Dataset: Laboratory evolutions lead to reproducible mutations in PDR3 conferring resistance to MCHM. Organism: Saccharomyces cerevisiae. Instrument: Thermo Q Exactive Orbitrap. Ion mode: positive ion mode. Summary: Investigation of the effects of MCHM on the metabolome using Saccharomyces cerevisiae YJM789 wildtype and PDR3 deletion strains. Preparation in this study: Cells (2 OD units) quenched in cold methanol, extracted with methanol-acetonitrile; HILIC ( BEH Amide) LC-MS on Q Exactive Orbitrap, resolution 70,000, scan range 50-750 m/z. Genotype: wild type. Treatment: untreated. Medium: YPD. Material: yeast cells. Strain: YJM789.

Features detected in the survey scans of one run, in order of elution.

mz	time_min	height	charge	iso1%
91.055	1.44	1.2e6	-	-
57.022	1.44	1.2e6	-	-
175.087	1.44	8.0e5	-	-
55.019	1.44	4.3e5	-	-
144.081	1.45	2.3e6	-	-
174.039	1.45	1.8e6	-	-
228.122	1.45	1.6e6	-	-
107.050	1.45	1.6e6	-	-
77.039	1.45	1.6e6	-	-
328.223	1.45	1.3e6	-	-
243.156	1.45	1.3e6	-	-
75.032	1.45	9.2e5	-	-
79.055	1.45	7.8e5	-	-
121.078	1.45	4.8e5	-	-
74.024	1.45	3.6e5	-	-
104.062	1.45	3.5e5	-	-
69.071	1.47	2.4e6	-	-
58.066	1.47	1.8e6	-	-
148.004	1.47	1.6e6	-	-
55.055	1.47	8.2e5	-	-
163.978	1.47	7.1e5	-	-
156.077	1.47	6.7e5	-	-
87.093	1.47	5.3e5	-	-
244.129	1.47	3.4e5	-	-
74.061	1.48	2.4e6	-	-
146.060	1.48	1.9e6	-	-
159.092	1.48	1.4e6	-	-
130.065	1.48	7.1e5	-	-
115.076	1.48	4.5e5	-	-
295.165	1.49	2.0e6	-	-
200.069	1.49	1.8e6	-	-
140.082	1.49	1.3e6	-	-
154.020	1.49	8.8e5	-	-
130.534	1.49	5.6e5	-	-
181.097	1.49	4.8e5	-	-
399.260	1.49	4.8e5	-	-
221.186	1.49	3.3e5	-	-
130.159	1.49	3.3e5	-	-
170.081	1.49	3.0e5	-	-
288.192	1.51	2.2e6	-	-
237.124	1.51	1.9e6	-	-
182.082	1.51	1.1e6	-	-
281.009	1.51	8.8e5	-	-
286.176	1.51	5.8e5	-	-
102.056	1.51	5.5e5	-	-
84.912	1.51	3.9e5	-	-
241.998	1.52	2.0e6	-	-
309.932	1.52	2.0e6	-	-
196.049	1.52	1.6e6	-	-
227.969	1.52	1.2e6	-	-
157.097	1.52	1.1e6	-	-
275.944	1.52	1.1e6	-	-
151.058	1.52	1.0e6	-	-
423.201	1.52	1.0e6	-	-
143.082	1.52	9.2e5	-	-
193.981	1.52	8.2e5	-	-
393.893	1.52	7.9e5	-	-
208.014	1.52	6.8e5	-	-
326.148	1.52	5.3e5	-	-
311.929	1.52	5.2e5	-	-
477.854	1.52	5.1e5	-	-
201.934	1.52	4.4e5	-	-
217.119	1.52	3.3e5	-	-
337.161	1.52	2.5e5	-	-
258.900	1.52	1.6e5	-	-
178.024	1.53	1.4e6	-	-
55.055	1.53	1.1e6	-	-
277.960	1.53	1.1e6	-	-
139.915	1.53	6.2e5	-	-
179.028	1.53	5.9e5	-	-
461.156	1.53	5.2e5	-	-
297.004	1.53	4.8e5	-	-
211.119	1.53	3.7e5	-	-
59.050	1.53	3.5e5	-	-
232.811	1.53	2.1e5	-	-
145.050	1.53	1.5e5	-	-
237.988	1.55	1.1e6	-	-
291.051	1.55	9.2e5	-	-
442.796	1.55	6.6e5	-	-
237.087	1.55	6.3e5	-	-
148.043	1.55	5.7e5	-	-
106.951	1.55	4.5e5	-	-
276.872	1.55	4.2e5	-	-
280.819	1.55	4.2e5	-	-
165.114	1.55	3.9e5	-	-
289.959	1.55	3.3e5	-	-
194.855	1.55	2.9e5	-	-
300.192	1.55	2.5e5	-	-
223.876	1.55	2.4e5	-	-
183.113	1.55	2.3e5	-	-
282.816	1.55	2.3e5	-	-
595.360	1.55	1.9e5	-	-
192.910	1.55	1.5e5	-	-
274.873	1.56	2.1e6	-	-
312.132	1.56	1.9e6	-	-
190.912	1.56	9.0e5	-	-
350.088	1.56	8.7e5	-	-
112.896	1.56	8.3e5	-	-
358.835	1.56	7.8e5	-	-
177.135	1.56	7.6e5	-	-
294.844	1.56	5.4e5	-	-
628.691	1.56	5.2e5	-	-
212.852	1.56	2.6e5	-	-
462.766	1.56	2.5e5	-	-
360.833	1.56	2.3e5	-	-
444.794	1.56	2.1e5	-	-
542.732	1.58	1.9e6	1	8
432.958	1.58	1.8e6	-	-
299.020	1.58	1.5e6	-	-
376.807	1.58	1.3e6	-	-
516.920	1.58	1.2e6	-	-
350.995	1.58	1.1e6	-	-
188.034	1.58	7.2e5	-	-
190.121	1.58	6.4e5	-	-
171.113	1.58	6.2e5	-	-
600.881	1.58	5.8e5	-	-
434.956	1.58	4.9e5	-	-
518.918	1.58	4.5e5	-	-
121.017	1.58	4.4e5	-	-
333.023	1.58	4.0e5	-	-
526.758	1.58	3.4e5	-	-
210.882	1.58	2.4e5	-	-
109.917	1.58	2.2e5	-	-
528.756	1.58	1.5e5	-	-
116.082	1.59	2.3e6	-	-
286.176	1.59	1.9e6	1	13
267.134	1.59	1.1e6	-	-
626.693	1.59	7.6e5	-	-
233.161	1.59	5.8e5	-	-
324.132	1.59	4.4e5	-	-
80.988	1.59	4.3e5	-	-
309.062	1.59	3.7e5	-	-
380.765	1.59	3.2e5	-	-
173.201	1.59	1.9e5	-	-
464.726	1.59	1.8e5	-	-
374.228	1.59	1.5e5	-	-
255.134	1.59	1.4e5	-	-
115.087	1.59	1.3e5	-	-
141.913	1.59	8.3e4	-	-
371.229	1.60	7.0e5	-	-
296.804	1.60	4.5e5	-	-
332.218	1.60	3.9e5	-	-
409.184	1.60	3.4e5	-	-
289.141	1.60	2.7e5	-	-
321.131	1.60	2.5e5	-	-
159.092	1.60	2.4e5	-	-
114.893	1.60	2.3e5	-	-
352.816	1.60	9.6e4	-	-
425.916	1.62	2.2e6	-	-
212.843	1.62	2.0e6	-	-
357.240	1.62	1.2e6	1	20
147.044	1.62	1.1e6	-	-
509.878	1.62	9.3e5	-	-
119.050	1.62	9.2e5	-	-
233.079	1.62	7.0e5	-	-
343.953	1.62	5.8e5	-	-
401.267	1.62	4.7e5	1	29
385.272	1.62	4.3e5	-	-
277.105	1.62	4.3e5	-	-
511.875	1.62	3.2e5	-	-
387.271	1.62	2.7e5	-	-
368.016	1.62	2.2e5	-	-
429.298	1.62	2.1e5	-	-
127.051	1.62	1.9e5	-	-
347.183	1.62	1.8e5	-	-
489.933	1.62	1.5e5	-	-
367.152	1.62	1.1e5	-	-
176.071	1.63	1.8e6	-	-
251.150	1.63	1.7e6	1	13
87.045	1.63	1.7e6	-	-
86.061	1.63	1.4e6	-	-
360.213	1.63	1.1e6	-	-
130.065	1.63	7.3e5	-	-
262.119	1.63	7.0e5	-	-
214.841	1.63	4.0e5	-	-
243.134	1.63	3.3e5	-	-
421.967	1.63	3.2e5	-	-
189.053	1.63	2.2e5	-	-
231.100	1.63	1.8e5	-	-
174.887	1.64	2.2e6	-	-
334.981	1.64	1.9e6	-	-
330.060	1.64	1.7e6	1	10
279.134	1.64	1.4e6	-	-
577.275	1.64	1.4e6	1	33
310.117	1.64	8.0e5	-	-
154.098	1.64	7.9e5	-	-
384.011	1.64	7.1e5	-	-
295.129	1.64	6.5e5	-	-
230.187	1.64	5.7e5	-	-
79.993	1.64	5.4e5	-	-
348.073	1.64	4.1e5	-	-
174.896	1.64	3.1e5	-	-
190.013	1.64	3.0e5	-	-
176.885	1.64	3.0e5	-	-
152.057	1.64	2.2e5	-	-
79.994	1.64	1.8e5	-	-
127.123	1.64	1.0e5	-	-
230.248	1.64	9.1e4	-	-
298.117	1.66	1.8e6	-	-
346.055	1.66	1.6e6	1	10
615.231	1.66	1.1e6	-	-
248.132	1.66	8.4e5	-	-
157.097	1.66	8.1e5	-	-
148.097	1.66	6.5e5	-	-
337.056	1.66	6.3e5	-	-
318.203	1.66	4.8e5	-	-
336.072	1.66	4.6e5	-	-
345.213	1.66	4.3e5	-	-
344.182	1.66	4.0e5	-	-
323.041	1.66	3.4e5	-	-
299.101	1.66	3.1e5	-	-
155.082	1.66	2.3e5	-	-
420.034	1.66	2.1e5	-	-
371.219	1.66	1.5e5	-	-
364.342	1.66	1.2e5	-	-
346.198	1.67	2.3e6	1	17
117.103	1.67	1.9e6	-	-
159.124	1.67	1.2e6	-	-
357.214	1.67	1.1e6	-	-
134.081	1.67	8.3e5	-	-
256.082	1.67	8.0e5	-	-
165.114	1.67	6.4e5	-	-
100.076	1.67	4.8e5	-	-
311.148	1.67	4.5e5	-	-
124.040	1.67	3.0e5	-	-
154.990	1.67	2.9e5	-	-
327.121	1.67	2.6e5	-	-
201.124	1.67	2.4e5	-	-
253.119	1.68	2.4e6	-	-
237.087	1.68	1.4e6	-	-
227.139	1.68	9.9e5	-	-
453.167	1.68	7.4e5	1	32
257.150	1.68	6.2e5	-	-
128.082	1.68	5.7e5	-	-
215.093	1.68	4.6e5	-	-
345.131	1.68	3.6e5	-	-
539.299	1.68	3.0e5	-	-
359.229	1.68	2.8e5	-	-
441.189	1.68	2.8e5	-	-
224.012	1.68	2.6e5	-	-
401.157	1.68	2.6e5	-	-
413.194	1.68	2.1e5	-	-
170.022	1.68	1.8e5	-	-
308.091	1.68	1.8e5	-	-
127.098	1.68	1.5e5	-	-
413.157	1.68	1.5e5	-	-
385.199	1.68	1.5e5	-	-
167.013	1.68	1.4e5	-	-
123.081	1.68	1.1e5	-	-
111.056	1.68	1.1e5	-	-
213.124	1.70	2.5e6	-	-
331.198	1.70	1.8e6	-	-
149.993	1.70	1.4e6	-	-
608.341	1.70	8.7e5	-	-
331.177	1.70	6.7e5	-	-
229.119	1.70	6.1e5	-	-
381.153	1.70	6.0e5	-	-
284.101	1.70	5.3e5	-	-
302.171	1.70	4.6e5	-	-
158.913	1.70	4.5e5	-	-
316.187	1.70	3.5e5	-	-
323.148	1.70	2.9e5	-	-
328.139	1.70	2.4e5	-	-
195.123	1.70	2.3e5	-	-
196.869	1.70	2.2e5	-	-
223.989	1.70	2.1e5	-	-
158.118	1.70	1.5e5	-	-
183.989	1.70	1.5e5	-	-
138.066	1.70	1.4e5	-	-
180.990	1.70	1.3e5	-	-
268.176	1.70	1.3e5	-	-
141.139	1.70	1.2e5	-	-
59.061	1.70	1.0e5	-	-
204.087	1.70	1.0e5	-	-
279.101	1.70	9.9e4	-	-
326.133	1.71	1.5e6	-	-
230.114	1.71	1.4e6	-	-
326.705	1.71	1.1e6	-	-
280.129	1.71	1.0e6	-	-
237.135	1.71	8.3e5	-	-
318.130	1.71	4.3e5	-	-
348.114	1.71	3.9e5	-	-
180.895	1.71	3.8e5	-	-
365.180	1.72	2.0e6	-	-
268.127	1.72	1.7e6	-	-
242.926	1.72	1.4e6	-	-
276.171	1.72	1.3e6	-	-
140.068	1.72	1.3e6	-	-
332.182	1.72	1.1e6	-	-
387.161	1.72	9.6e5	-	-
405.969	1.72	8.4e5	-	-
290.109	1.72	7.9e5	-	-
106.951	1.72	5.7e5	-	-
231.072	1.72	4.9e5	-	-
358.096	1.72	4.7e5	-	-
174.938	1.72	4.6e5	-	-
310.913	1.72	3.8e5	-	-
216.923	1.72	3.2e5	-	-
378.900	1.72	3.0e5	-	-
199.991	1.72	2.7e5	-	-
331.209	1.72	2.6e5	-	-
243.942	1.72	1.6e5	-	-
276.143	1.74	2.4e6	-	-
164.921	1.74	2.2e6	-	-
362.926	1.74	2.1e6	-	-
255.158	1.74	1.8e6	-	-
242.161	1.74	1.2e6	-	-
232.908	1.74	1.2e6	-	-
430.914	1.74	1.1e6	-	-
371.240	1.74	1.1e6	1	20
291.093	1.74	7.9e5	-	-
65.014	1.74	6.3e5	-	-
300.896	1.74	6.2e5	-	-
195.113	1.74	5.4e5	-	-
498.901	1.74	5.1e5	-	-
176.030	1.74	3.9e5	-	-
368.883	1.74	3.7e5	-	-
176.066	1.74	2.3e5	-	-
80.949	1.74	2.2e5	-	-
281.136	1.74	2.0e5	-	-
289.154	1.74	1.9e5	-	-
162.050	1.74	1.8e5	-	-
107.967	1.74	1.8e5	-	-
295.152	1.74	1.4e5	-	-
290.171	1.75	1.9e6	1	13
309.129	1.75	1.8e6	-	-
142.939	1.75	1.7e6	-	-
183.965	1.75	1.3e6	-	-
340.148	1.75	1.1e6	-	-
72.081	1.75	1.0e6	-	-
217.105	1.75	7.9e5	-	-
247.140	1.75	5.8e5	-	-
338.135	1.75	5.1e5	-	-
312.153	1.75	4.8e5	-	-
106.040	1.75	4.8e5	-	-
387.224	1.75	4.6e5	-	-
385.292	1.75	4.0e5	-	-
313.052	1.75	3.9e5	-	-
142.948	1.75	3.2e5	-	-
273.167	1.75	3.0e5	-	-
205.947	1.75	2.8e5	-	-
378.133	1.75	2.4e5	-	-
429.318	1.75	1.9e5	-	-
253.141	1.75	1.4e5	-	-
148.994	1.75	1.2e5	-	-
339.164	1.76	1.4e6	-	-
144.066	1.76	1.3e6	-	-
283.129	1.76	1.2e6	-	-
294.155	1.76	1.1e6	-	-
341.182	1.76	1.1e6	-	-
329.182	1.76	9.9e5	-	-
282.143	1.76	9.4e5	-	-
331.111	1.76	7.0e5	-	-
277.077	1.76	5.6e5	-	-
369.298	1.76	3.9e5	-	-
105.039	1.76	3.8e5	-	-
261.131	1.76	3.7e5	-	-
371.229	1.76	3.6e5	-	-
314.171	1.76	2.4e5	-	-
215.126	1.76	2.4e5	-	-
474.256	1.76	1.4e5	-	-
353.172	1.76	1.0e5	-	-
214.006	1.78	1.8e6	-	-
217.119	1.78	1.5e6	-	-
254.111	1.78	1.3e6	-	-
198.088	1.78	1.2e6	-	-
203.114	1.78	1.0e6	-	-
341.266	1.78	1.0e6	1	25
281.111	1.78	8.1e5	-	-
97.077	1.78	5.0e5	-	-
351.164	1.78	3.6e5	-	-
225.124	1.78	2.1e5	-	-
437.193	1.78	1.9e5	-	-
523.324	1.78	1.9e5	-	-
345.203	1.78	1.8e5	-	-
98.061	1.78	1.3e5	-	-
233.104	1.79	2.5e6	-	-
259.129	1.79	2.3e6	-	-
604.307	1.79	2.1e6	-	-
245.113	1.79	2.0e6	-	-
383.041	1.79	1.6e6	-	-
227.103	1.79	8.2e5	-	-
266.111	1.79	8.0e5	-	-
143.082	1.79	7.6e5	-	-
311.974	1.79	6.9e5	-	-
125.071	1.79	6.5e5	-	-
77.037	1.79	5.2e5	-	-
207.999	1.79	4.4e5	-	-
438.174	1.79	3.9e5	-	-
283.152	1.79	3.7e5	-	-
397.220	1.79	2.0e5	-	-
334.099	1.79	2.0e5	-	-
413.324	1.79	1.9e5	-	-
56.050	1.80	2.5e6	-	-
436.217	1.80	2.3e6	1	25
472.277	1.80	2.3e6	-	-
298.137	1.80	1.6e6	-	-
134.081	1.80	1.6e6	-	-
582.325	1.80	1.3e6	-	-
275.135	1.80	8.4e5	-	-
